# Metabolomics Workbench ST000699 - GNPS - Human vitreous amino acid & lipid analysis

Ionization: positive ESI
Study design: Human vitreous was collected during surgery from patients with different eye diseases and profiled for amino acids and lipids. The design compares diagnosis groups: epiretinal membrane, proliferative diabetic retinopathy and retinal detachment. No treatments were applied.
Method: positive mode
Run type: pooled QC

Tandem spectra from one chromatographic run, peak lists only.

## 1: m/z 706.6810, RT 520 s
main peaks [> 10 %] at m/z 59.062, 706.677.
other peaks [≤ 10 %] at m/z 261.219, 262.251, 265.247, 280.266, 333.278, 337.230, 339.291, 359.298, 369.352, 407.318, 409.331, 411.346, 433.324, 433.346, 435.333, 461.362, 465.398, 489.385, 545.444, 545.481, 547.461, 573.479, 601.503, 601.525, 612.602, 630.607, 630.623, 630.652, 647.535, 671.541, 671.567, 689.541, 689.572, 689.605.

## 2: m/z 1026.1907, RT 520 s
main peaks [> 10 %] at m/z 816.990, 905.065, 993.130, 1009.166, 1026.190.
other peaks [≤ 10 %] at m/z 147.064, 149.045, 207.036, 221.084, 281.048, 341.014, 355.071, 400.987, 429.092, 460.964, 475.010, 534.964, 534.989, 549.018, 594.921, 594.935, 608.983, 623.039, 682.984, 683.016, 697.049, 728.918, 742.971, 743.006, 771.074, 814.375, 831.040, 919.093, 919.115, 923.069, 997.144.

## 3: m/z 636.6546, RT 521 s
main peaks [> 10 %] at m/z 264.269, 600.605, 618.618.
other peaks [≤ 10 %] at m/z 250.252, 252.269, 278.284, 282.278, 354.374, 588.606.

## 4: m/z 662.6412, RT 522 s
main peaks [> 10 %] at m/z 264.270, 278.282, 644.628, 662.642.
other peaks [≤ 10 %] at m/z 250.253, 252.270, 266.287, 282.278, 296.292, 429.375, 430.374, 439.366, 440.383, 445.356, 445.376, 461.362, 462.367, 614.626, 626.624, 644.734, 658.618.

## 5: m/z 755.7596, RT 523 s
main peaks [> 10 %] at m/z 88.114, 365.136, 668.652, 668.667, 755.757.
other peaks [≤ 10 %] at m/z 74.099, 211.222, 365.117, 453.365, 580.549.

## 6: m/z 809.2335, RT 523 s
main peaks [> 10 %] at m/z 69.046, 707.373, 792.635.

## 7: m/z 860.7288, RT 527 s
main peaks [> 10 %] at m/z 597.488, 825.696, 860.727.
other peaks [≤ 10 %] at m/z 184.074, 259.205, 261.222, 285.242, 315.235, 543.443, 545.450, 547.474, 549.484, 549.521, 563.463, 569.456, 571.474, 571.496, 575.498, 599.499, 601.519, 601.541, 615.492, 727.584, 759.566, 782.573, 807.681, 823.042, 842.713, 843.694.

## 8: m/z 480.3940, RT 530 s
main peaks [> 10 %] at m/z 88.114, 89.116.
other peaks [≤ 10 %] at m/z 90.120, 149.023, 372.969.

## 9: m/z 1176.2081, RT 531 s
main peaks [> 10 %] at m/z 965.036, 1053.102, 1069.135, 1159.175, 1176.212.
other peaks [≤ 10 %] at m/z 221.088, 326.967, 341.012, 355.072, 400.981, 415.032, 460.959, 474.995, 538.395, 594.940, 609.002, 668.957, 683.029, 742.955, 742.980, 757.016, 788.868, 788.902, 802.925, 831.034, 876.953, 891.008, 950.982, 1039.037, 1053.177, 1071.118, 1127.122, 1141.135, 1141.182.

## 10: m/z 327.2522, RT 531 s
main peaks [> 10 %] at m/z 127.111, 224.980, 266.986, 327.252.
other peaks [≤ 10 %] at m/z 57.074, 59.063, 109.104, 137.021, 153.070, 174.988, 228.098, 233.036, 251.044.

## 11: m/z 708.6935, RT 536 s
main peaks [> 10 %] at m/z 59.063, 708.697.
other peaks [≤ 10 %] at m/z 264.270, 409.332, 411.347, 435.348, 437.362, 463.378, 491.410, 519.435, 521.456, 547.474, 575.504, 603.535, 632.631, 650.643, 672.623, 706.436.

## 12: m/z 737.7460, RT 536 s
main peaks [> 10 %] at m/z 88.114, 632.633, 650.643, 737.749.
other peaks [≤ 10 %] at m/z 59.063, 264.269, 282.279, 579.531, 614.620, 702.569, 720.514, 720.597, 735.370, 735.396.

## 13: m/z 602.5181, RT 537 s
main peaks [> 10 %] at m/z 88.114, 102.128, 602.527.
other peaks [≤ 10 %] at m/z 252.268.

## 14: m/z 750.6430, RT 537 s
main peaks [> 10 %] at m/z 59.063, 88.112, 264.266, 265.273, 360.183, 434.351, 632.622, 632.638, 633.630, 651.644, 651.673, 688.604.
other peaks [≤ 10 %] at m/z 163.076, 282.281, 283.281, 433.350, 450.369, 451.341, 452.363, 615.628, 709.374.

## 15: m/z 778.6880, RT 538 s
main peaks [> 10 %] at m/z 88.113, 221.050, 473.325, 491.333, 549.487, 575.503, 672.628, 725.591, 743.623, 761.630.
other peaks [≤ 10 %] at m/z 129.105, 209.006, 225.110, 235.022, 237.044, 239.053, 461.293, 467.405, 481.381, 489.326, 491.347, 493.421, 493.819, 507.343, 521.459, 547.456, 547.466, 617.191, 627.502, 627.544, 672.593, 672.652, 692.606, 731.565, 731.586, 761.592.

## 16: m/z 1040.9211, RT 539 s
main peaks [> 10 %] at m/z 632.630, 650.640.
other peaks [≤ 10 %] at m/z 264.268, 282.280, 614.622, 672.617, 1040.931.

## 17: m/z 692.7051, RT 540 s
main peaks [> 10 %] at m/z 369.354, 657.581, 692.705.
other peaks [≤ 10 %] at m/z 59.063, 88.115, 339.305, 381.348, 393.337, 577.499, 577.525, 627.300, 657.551, 674.624, 674.650, 675.588.

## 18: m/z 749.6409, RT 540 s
main peaks [> 10 %] at m/z 59.064, 632.625, 749.630.
other peaks [≤ 10 %] at m/z 88.113, 116.143, 264.266, 632.655, 650.643, 701.631.

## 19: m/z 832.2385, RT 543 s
main peaks [> 10 %] at m/z 281.052, 355.070, 832.238.
other peaks [≤ 10 %] at m/z 147.066, 149.045, 207.032, 221.084, 225.043, 239.095, 266.999, 285.009, 295.104, 299.062, 326.966, 341.018, 359.029, 369.122, 400.985, 415.037, 429.089, 489.055, 503.108, 577.126, 815.215, 829.566.

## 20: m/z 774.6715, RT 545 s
main peaks [> 10 %] at m/z 88.114, 184.072, 774.671.
other peaks [≤ 10 %] at m/z 184.083, 714.310, 714.557, 715.442, 756.549, 756.696, 756.731.

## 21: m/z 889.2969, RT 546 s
main peaks [> 10 %] at m/z 575.502, 597.485, 853.724.
other peaks [≤ 10 %] at m/z 243.211, 261.223, 541.460, 571.461, 573.486, 577.516, 591.494, 598.502, 599.502, 835.707, 854.726, 889.298.

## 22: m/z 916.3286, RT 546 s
main peaks [> 10 %] at m/z 102.128, 880.747, 881.751, 916.329.
other peaks [≤ 10 %] at m/z 100.113, 243.207, 261.222, 542.458, 597.494, 598.492, 598.523, 599.499, 600.514, 601.521, 602.522, 603.521, 796.643, 814.373, 814.407, 814.436, 821.469, 862.754, 879.742, 880.839, 897.784, 899.773.

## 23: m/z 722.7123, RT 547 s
main peaks [> 10 %] at m/z 59.062, 425.361, 722.713.
other peaks [≤ 10 %] at m/z 88.114, 113.096, 147.119, 319.228, 319.259, 339.291, 369.351, 370.366, 423.350, 437.364, 449.364, 451.380, 463.381, 477.389, 491.412, 505.420, 505.438, 535.465, 547.467, 547.486, 561.487, 575.506, 607.554, 646.642, 686.560, 686.613, 686.650, 687.608, 705.511, 705.597, 720.281, 720.393, 720.419.

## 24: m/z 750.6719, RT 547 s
main peaks [> 10 %] at m/z 88.113, 709.376, 750.674.
other peaks [≤ 10 %] at m/z 369.348, 432.350, 693.343, 709.431, 733.532.

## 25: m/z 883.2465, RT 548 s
main peaks [> 10 %] at m/z 69.045, 883.248.

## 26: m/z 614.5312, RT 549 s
main peaks [> 10 %] at m/z 88.114, 341.310, 563.350, 579.376, 579.534, 597.382, 614.536.
other peaks [≤ 10 %] at m/z 102.140, 127.109, 127.120, 239.239, 252.988, 281.015, 282.997, 295.036, 313.283, 327.260, 355.295, 425.366, 477.010, 563.330, 579.564, 597.471.

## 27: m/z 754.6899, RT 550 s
main peaks [> 10 %] at m/z 88.113, 523.472, 551.499, 754.687.
other peaks [≤ 10 %] at m/z 89.119, 102.129, 264.290, 367.158, 369.359, 381.315, 399.328, 407.337, 474.361, 481.371, 481.397, 495.438, 523.448, 523.502, 523.522, 577.513, 642.532, 672.612, 685.547, 686.552, 696.594, 696.639, 712.378, 719.555, 719.609, 719.644, 737.523, 737.648.

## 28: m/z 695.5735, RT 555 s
main peaks [> 10 %] at m/z 369.355, 580.537, 695.583.
other peaks [≤ 10 %] at m/z 83.091, 135.117, 149.130, 161.133, 175.149, 177.164, 189.151, 203.178, 215.179, 219.216, 243.217, 253.254, 273.263, 287.271, 309.245, 327.243, 328.288, 337.233, 407.304, 408.248, 579.538, 677.645, 693.352.

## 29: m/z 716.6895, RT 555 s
main peaks [> 10 %] at m/z 59.064, 716.691.
other peaks [≤ 10 %] at m/z 609.253, 714.406.

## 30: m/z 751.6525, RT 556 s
main peaks [> 10 %] at m/z 59.063, 365.152, 383.163, 751.655.
other peaks [≤ 10 %] at m/z 59.079, 88.112, 326.804, 365.176, 473.349, 715.715.

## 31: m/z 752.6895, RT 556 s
main peaks [> 10 %] at m/z 88.113, 752.689.
other peaks [≤ 10 %] at m/z 59.063, 89.121, 102.130, 187.154, 361.282, 366.160, 369.353, 370.353, 383.166, 390.769, 711.607, 717.625, 734.549.

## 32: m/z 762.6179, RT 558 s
main peaks [> 10 %] at m/z 465.392, 491.406, 519.438, 545.457, 573.485, 680.618.
other peaks [≤ 10 %] at m/z 184.072, 343.257, 463.377, 547.479, 575.497, 601.519, 702.602, 745.636.

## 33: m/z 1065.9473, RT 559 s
main peaks [> 10 %] at m/z 149.024, 391.285, 640.628, 675.665, 1065.940.
other peaks [≤ 10 %] at m/z 113.133, 167.034, 261.150, 279.159, 360.351, 392.287, 408.310, 658.637, 674.666.

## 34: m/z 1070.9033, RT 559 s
main peaks [> 10 %] at m/z 413.266, 680.620, 1070.897.
other peaks [≤ 10 %] at m/z 414.275, 663.451, 679.605, 680.465.

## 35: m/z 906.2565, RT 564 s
main peaks [> 10 %] at m/z 355.071, 429.089, 906.255.
other peaks [≤ 10 %] at m/z 147.066, 149.045, 207.033, 221.085, 225.043, 239.095, 266.999, 281.052, 295.104, 299.062, 341.019, 359.028, 369.122, 400.985, 415.037, 475.004, 489.055, 503.107, 577.126, 651.144, 889.231, 903.344.

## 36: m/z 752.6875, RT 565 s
main peaks [> 10 %] at m/z 88.113, 752.684.
other peaks [≤ 10 %] at m/z 89.119, 324.296, 361.267, 369.343, 391.286, 392.292, 452.388, 453.397, 454.393, 455.399, 470.376, 478.393, 481.414, 481.425, 492.397, 493.412, 506.429, 521.431, 535.445, 549.478, 562.493, 563.508, 577.504, 687.567, 711.369, 717.679, 735.552, 750.269.

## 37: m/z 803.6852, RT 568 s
main peaks [> 10 %] at m/z 413.264, 803.683.
other peaks [≤ 10 %] at m/z 59.064, 220.181, 301.141, 413.208, 506.428, 743.454, 767.613, 785.750, 793.619.

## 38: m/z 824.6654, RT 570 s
main peaks [> 10 %] at m/z 520.510, 525.401, 527.409, 601.517, 764.556, 824.674.
other peaks [≤ 10 %] at m/z 102.128, 161.135, 184.074, 236.235, 264.267, 282.278, 339.298, 367.339, 369.357, 370.350, 479.415, 501.386, 502.477, 523.469, 551.402, 551.503, 601.549, 603.523, 623.504, 713.598, 717.589, 718.596, 789.610, 789.751, 806.717, 806.762, 807.556, 807.631, 807.656, 807.752.

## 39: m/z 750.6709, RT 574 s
main peaks [> 10 %] at m/z 88.114, 549.487, 750.668.
other peaks [≤ 10 %] at m/z 439.370, 451.377, 465.386, 477.390, 479.406, 491.408, 493.424, 495.443, 505.418, 521.456, 523.471, 563.493, 563.510, 575.511, 577.518, 577.536, 591.519, 715.664, 733.666, 748.261.

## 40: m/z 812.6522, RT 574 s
main peaks [> 10 %] at m/z 197.082, 795.622, 812.652.
other peaks [≤ 10 %] at m/z 135.115, 149.132, 161.135, 163.150, 177.167, 184.075, 203.183, 217.189, 231.098, 251.126, 263.125, 269.225, 285.254, 305.174, 373.219, 493.411, 519.436, 521.452, 531.493, 535.382, 543.445, 547.465, 551.513, 573.443, 573.492, 575.476, 575.508, 589.527, 591.430, 645.471, 675.429, 713.560, 777.620.
